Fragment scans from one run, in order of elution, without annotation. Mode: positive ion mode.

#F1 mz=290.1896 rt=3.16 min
mz I(rel)
102.0928 0.333
113.1096 0.052
117.0706 0.038
120.0861 0.040
123.1189 0.303
126.0532 0.058
128.1097 0.094
141.1064 0.051
145.0491 0.233
146.0538 0.057
147.0457 0.073
158.1186 0.036
177.0522 0.042
185.0964 0.051
193.1388 0.061
202.1084 1.000
203.1127 0.125
204.0926 0.042
216.1189 0.036
229.1273 0.051
245.1471 0.055
248.0693 0.039

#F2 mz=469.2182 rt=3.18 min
mz I(rel)
98.0996 0.180
120.0821 0.060
133.0505 0.986
134.0542 0.081
136.0777 0.103
144.1055 0.073
147.0440 0.103
166.0871 0.076
168.0733 0.051
184.0880 0.043
196.1467 0.056
197.1344 0.050
214.1564 0.081
224.1387 0.085
230.1394 0.112
240.1179 0.053
242.1446 0.062
247.1105 0.057
258.1322 0.240
276.1439 1.000
277.1504 0.175
469.2248 0.049

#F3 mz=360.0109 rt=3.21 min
mz I(rel)
102.0975 0.064
116.0767 0.068
120.0799 0.075
143.0282 0.099
145.1029 0.058
146.0405 0.062
156.0679 0.058
168.0633 0.174
169.1404 0.058
170.0837 0.070
177.0557 0.146
184.1194 0.055
199.0998 0.060
199.1804 1.000
200.0929 0.555
200.1837 0.180
205.1219 0.069
227.1783 0.226
245.1871 0.198
325.1073 0.070
341.1913 0.068
358.1843 0.088

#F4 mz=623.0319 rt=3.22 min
mz I(rel)
287.9491 0.042
289.9427 0.081
291.9388 0.046
331.9540 0.123
333.9481 0.050
351.9596 0.101
353.9559 0.051
373.9644 0.051
393.9701 0.231
395.9653 0.045
413.9773 0.133
415.9723 0.154
455.9878 0.203
457.9839 0.051
475.9929 0.210
477.9893 0.376
478.9889 0.047
540.0065 1.000
541.0096 0.105
558.0179 0.340
559.0206 0.042
623.0329 0.905

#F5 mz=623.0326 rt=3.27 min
mz I(rel)
289.9441 0.061
290.9268 0.042
331.9528 0.093
351.9610 0.093
353.9573 0.055
393.9715 0.214
395.9653 0.042
413.9761 0.122
415.9722 0.136
455.9867 0.192
457.9827 0.062
475.9926 0.218
477.9890 0.364
478.9920 0.042
540.0064 0.949
541.0082 0.118
558.0171 0.330
559.0192 0.040
623.0324 1.000

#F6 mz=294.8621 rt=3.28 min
mz I(rel)
101.0272 0.055
102.0931 0.217
103.1007 0.058
110.0726 0.096
115.0405 0.093
123.1155 0.236
132.0785 0.084
143.0969 0.185
145.0504 0.469
159.0634 0.148
166.0606 0.067
169.0974 0.060
185.0977 0.065
193.1446 0.054
202.1074 1.000
203.1122 0.103
209.1284 0.050
216.1221 0.699
217.1253 0.099
227.1409 0.113
245.1495 0.176
269.1662 0.083

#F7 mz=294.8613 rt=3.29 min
mz I(rel)
99.0483 0.080
102.0917 0.208
110.0728 0.109
115.0371 0.060
123.1179 0.213
143.0970 0.047
145.0506 0.407
159.0697 0.093
162.0771 0.054
169.0979 0.077
202.1080 1.000
203.1110 0.136
216.1223 0.564
217.1289 0.085
227.1402 0.075
228.1227 0.120
236.0908 0.070
245.1492 0.153
269.1562 0.089
284.1924 0.085
285.1725 0.077
293.1708 0.071

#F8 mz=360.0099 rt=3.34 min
mz I(rel)
99.0449 0.056
102.0920 0.047
115.0415 0.170
123.1161 0.137
140.1473 0.064
144.0680 0.051
145.0513 0.112
159.0676 0.363
177.0543 0.069
199.1811 0.052
202.1079 0.643
203.1117 0.124
216.1227 1.000
217.1256 0.136
219.1417 0.040
228.1248 0.080
242.1413 0.043
245.1523 0.052
250.1529 0.042
324.2189 0.083
325.2211 0.050
340.1929 0.047

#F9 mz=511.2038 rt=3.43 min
mz I(rel)
110.0757 0.037
130.0623 0.040
137.0804 0.050
144.1009 0.044
147.0417 0.045
183.1516 0.035
199.0305 0.052
213.1223 0.091
235.0686 0.035
256.0606 0.069
267.0567 0.035
273.1218 0.036
287.1372 0.543
288.1459 0.107
297.1121 0.055
313.1105 0.062
318.1841 0.048
323.0955 0.124
350.0773 0.035
422.1601 0.091
479.1739 0.162
511.2011 1.000

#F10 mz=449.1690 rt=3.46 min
mz I(rel)
110.0756 0.093
112.0919 0.108
119.0469 0.105
145.0480 0.087
147.0457 0.146
158.1179 0.087
171.1120 0.098
177.0565 0.565
185.1072 0.131
187.0855 0.119
192.1038 0.533
199.0348 0.087
213.1255 0.110
216.1268 0.091
231.0891 0.124
243.0976 0.104
316.1110 0.089
429.1709 0.090
429.2484 0.667
430.2476 0.209
447.2595 0.667
449.1733 1.000

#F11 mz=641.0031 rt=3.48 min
mz I(rel)
116.0695 0.083
145.0719 0.063
178.0574 0.109
188.0730 0.074
230.0928 0.072
231.0981 0.065
254.1176 0.060
266.1297 0.067
298.0728 0.064
337.1972 0.061
396.1938 0.067
404.1308 0.072
497.2753 0.061
540.0082 0.094
562.0267 0.100
583.4096 0.063
595.3777 0.062
602.0231 1.000
603.0197 0.201
604.0226 0.101
622.0333 0.109
641.0054 0.092

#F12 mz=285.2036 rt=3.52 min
mz I(rel)
95.0870 0.078
99.0462 0.056
101.0291 0.062
102.0917 0.092
107.0899 0.051
108.0967 0.043
110.1026 0.044
123.1184 0.114
145.0505 0.331
156.1050 0.041
157.0887 0.042
163.0335 0.038
170.0862 0.056
184.1336 0.247
202.1085 0.691
203.1133 0.109
210.1122 0.044
216.1059 1.000
217.1028 0.073
227.1254 0.044
228.1236 0.042
285.2032 0.913

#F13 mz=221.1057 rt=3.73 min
mz I(rel)
97.0810 0.046
103.0547 0.034
117.0327 0.294
119.0504 0.039
121.0669 0.031
134.0598 0.032
135.0449 0.032
136.0550 0.078
145.0085 0.032
145.0305 0.463
146.0312 0.055
149.0610 0.085
159.0320 0.035
161.1323 0.039
162.0276 0.047
163.0400 0.139
164.0429 0.032
177.0288 0.062
177.0578 1.000
178.0626 0.160
185.1008 0.031
206.1152 0.032

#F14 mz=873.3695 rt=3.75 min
mz I(rel)
433.1731 0.216
434.1762 0.059
463.1837 1.000
464.1871 0.266
465.1912 0.048

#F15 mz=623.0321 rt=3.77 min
mz I(rel)
289.9433 0.070
290.9286 0.047
291.9368 0.040
329.9579 0.038
331.9522 0.101
333.9517 0.042
351.9593 0.091
353.9541 0.046
393.9700 0.214
395.9659 0.040
413.9770 0.139
415.9717 0.121
455.9864 0.179
457.9832 0.070
475.9916 0.200
477.9883 0.387
478.9860 0.041
540.0060 1.000
541.0078 0.120
558.0154 0.306
559.0230 0.044
623.0312 0.968

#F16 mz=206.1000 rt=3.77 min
mz I(rel)
103.0499 0.076
105.0356 0.051
117.0347 0.202
119.0507 0.294
127.0227 0.045
134.0371 0.082
135.0471 0.138
136.0565 0.123
143.9966 0.046
145.0287 0.359
147.0453 1.000
148.0487 0.059
149.0630 0.089
150.0700 0.070
162.0274 0.092
171.0232 0.047
177.0526 0.447
178.0586 0.108
179.0632 0.075
188.1268 0.064
190.1618 0.055
204.1326 0.051

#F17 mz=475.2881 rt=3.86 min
mz I(rel)
107.0898 0.028
121.0787 0.028
145.0294 0.063
168.0705 0.026
234.0435 0.025
248.1041 0.025
252.9191 0.029
261.1324 0.060
275.1101 0.498
276.1015 0.029
276.1187 0.031
280.1401 0.024
295.1710 0.025
319.1175 0.042
399.2762 0.042
417.2834 0.024
457.2769 0.444
458.2837 0.084
461.1659 0.035
462.1663 0.039
472.2422 0.029
475.2878 1.000

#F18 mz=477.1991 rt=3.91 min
mz I(rel)
119.0418 0.027
145.0267 0.057
147.0457 0.063
163.0348 0.033
175.1006 0.022
176.0839 0.033
199.0397 0.043
217.1103 0.045
261.1296 0.057
262.1317 0.024
275.1108 0.755
276.1136 0.184
302.1652 0.027
399.2792 0.072
417.2852 0.031
439.2672 0.076
457.2773 0.699
458.2820 0.206
459.2886 0.029
462.1733 0.057
475.2877 1.000
477.1958 0.508

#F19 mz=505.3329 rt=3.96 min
mz I(rel)
99.0450 0.045
116.0546 0.041
119.0522 0.081
133.0708 0.042
141.0370 0.040
145.0296 0.077
147.0432 0.051
148.0463 0.043
149.0637 0.040
151.0385 0.041
163.1119 0.058
177.0588 0.118
180.9966 0.044
185.0942 0.065
208.0963 0.054
213.1302 0.044
223.1271 0.045
247.0856 0.081
291.0769 0.040
291.1941 0.042
305.1566 0.041
505.3318 1.000

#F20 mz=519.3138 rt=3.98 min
mz I(rel)
177.0550 0.027
261.1310 0.037
319.1343 0.820
320.1398 0.094
461.3066 0.053
483.2915 0.169
484.2971 0.041
501.3018 0.528
502.3019 0.088
503.3031 0.039
519.3132 1.000

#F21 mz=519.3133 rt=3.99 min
mz I(rel)
147.0441 0.031
177.0555 0.030
261.1256 0.057
305.1586 0.026
319.1362 0.948
320.1409 0.128
427.2283 0.026
443.2953 0.028
461.3056 0.047
483.2905 0.248
484.2916 0.057
501.3043 0.397
502.3051 0.137
503.3125 0.030
519.3138 1.000

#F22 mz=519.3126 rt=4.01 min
mz I(rel)
117.0357 0.075
145.0280 0.049
146.0350 0.046
147.0468 0.112
148.0477 0.074
164.1193 0.073
169.0949 0.034
177.0553 0.151
179.0616 0.034
184.0822 0.032
187.0759 0.042
211.0602 0.034
261.1315 0.107
266.1083 0.044
319.1365 0.929
320.1401 0.262
461.3053 0.072
483.2903 0.223
501.2401 0.035
501.3024 0.448
502.3046 0.117
519.3112 1.000

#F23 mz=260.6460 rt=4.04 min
mz I(rel)
99.0169 0.046
107.0509 0.176
121.0639 0.074
126.0252 0.383
127.0331 0.233
152.0048 0.055
157.0680 0.061
170.0748 0.165
171.1172 0.074
177.1285 0.300
178.1342 0.100
185.0983 1.000
186.1060 0.272
187.1097 0.049
191.1460 0.078
199.1101 0.065
202.1062 0.047
217.1198 0.069
229.0875 0.223
230.0955 0.073
235.1327 0.451
236.1406 0.060

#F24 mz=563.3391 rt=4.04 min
mz I(rel)
145.0310 0.057
147.0448 0.025
170.0607 0.024
171.1113 0.034
177.0562 0.199
247.0919 0.029
297.1118 0.022
301.1075 0.025
305.1554 0.035
363.1642 0.360
364.1643 0.081
457.1755 0.022
457.2109 0.023
469.3063 0.020
473.2039 0.052
474.2052 0.039
505.3557 0.020
527.3187 0.161
528.3173 0.021
545.3278 0.428
546.3327 0.107
563.3398 1.000

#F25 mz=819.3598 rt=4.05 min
mz I(rel)
145.0547 0.065
147.0448 0.805
148.0496 0.070
177.0545 0.224
201.0552 0.090
218.1175 0.083
235.1546 0.053
291.0612 0.053
323.0902 0.424
324.1005 0.097
325.1049 0.079
341.1174 0.080
411.1970 0.167
412.1977 0.065
422.1655 0.133
439.1873 1.000
440.1908 0.297
441.1865 0.054
557.2342 0.091
558.2254 0.053
585.2216 0.232
586.2264 0.079

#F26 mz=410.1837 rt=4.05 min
mz I(rel)
102.0979 0.038
119.0319 0.040
119.0494 0.172
120.0533 0.035
123.1176 0.036
145.0283 0.166
147.0461 1.000
148.0496 0.258
149.0588 0.039
177.0521 0.142
201.0496 0.048
218.1140 0.048
265.1530 0.082
267.0445 0.089
291.0608 0.053
292.0664 0.055
298.1190 0.037
323.0916 0.278
324.0926 0.100
331.2112 0.039
378.0963 0.055
394.1644 0.038

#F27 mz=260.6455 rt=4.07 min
mz I(rel)
107.0520 0.103
121.0664 0.175
126.0264 0.312
127.0333 0.213
133.0637 0.071
152.0030 0.058
154.0005 0.080
170.0765 0.343
171.0245 0.063
171.1173 0.061
177.1280 0.238
178.1353 0.061
185.0991 1.000
186.1067 0.190
187.1038 0.085
191.1425 0.062
202.1039 0.057
217.1284 0.067
229.0893 0.255
230.0932 0.072
235.1327 0.426
236.1413 0.072

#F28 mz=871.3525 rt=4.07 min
mz I(rel)
177.0529 0.014
247.0925 0.021
248.0939 0.007
595.2002 0.006
856.3335 0.009
857.3233 0.007
858.3459 0.005
868.3398 0.008
869.3379 0.020
871.3529 1.000

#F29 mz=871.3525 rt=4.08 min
mz I(rel)
145.0295 0.006
147.0419 0.010
163.0492 0.005
165.0575 0.007
177.0527 0.028
178.0578 0.011
190.0505 0.005
247.0971 0.023
323.0907 0.007
440.1855 0.007
444.1550 0.007
565.2165 0.007
637.2184 0.008
856.3400 0.009
857.3251 0.008
869.3459 0.026
871.3513 1.000

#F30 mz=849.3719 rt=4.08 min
mz I(rel)
145.0292 0.092
147.0441 0.338
148.0465 0.042
177.0555 1.000
178.0607 0.092
218.1198 0.036
248.1286 0.050
291.0654 0.068
323.0907 0.604
324.0933 0.128
411.1912 0.237
412.1937 0.091
422.1562 0.064
439.1851 0.820
440.1868 0.269
441.1868 0.036
557.2282 0.073
585.2234 0.225
586.2257 0.082
587.2357 0.072
615.2350 0.213
703.3374 0.042

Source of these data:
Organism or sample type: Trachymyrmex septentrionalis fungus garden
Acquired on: maXis
Study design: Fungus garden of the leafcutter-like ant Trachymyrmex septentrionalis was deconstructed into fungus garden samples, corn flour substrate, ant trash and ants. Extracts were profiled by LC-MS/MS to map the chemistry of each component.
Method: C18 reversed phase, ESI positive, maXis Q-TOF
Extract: dichloromethane:methanol 2:1
Material: fungus garden
Dataset: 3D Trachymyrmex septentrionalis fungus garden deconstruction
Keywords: Trachymyrmex septentrionalis, Fungus garden
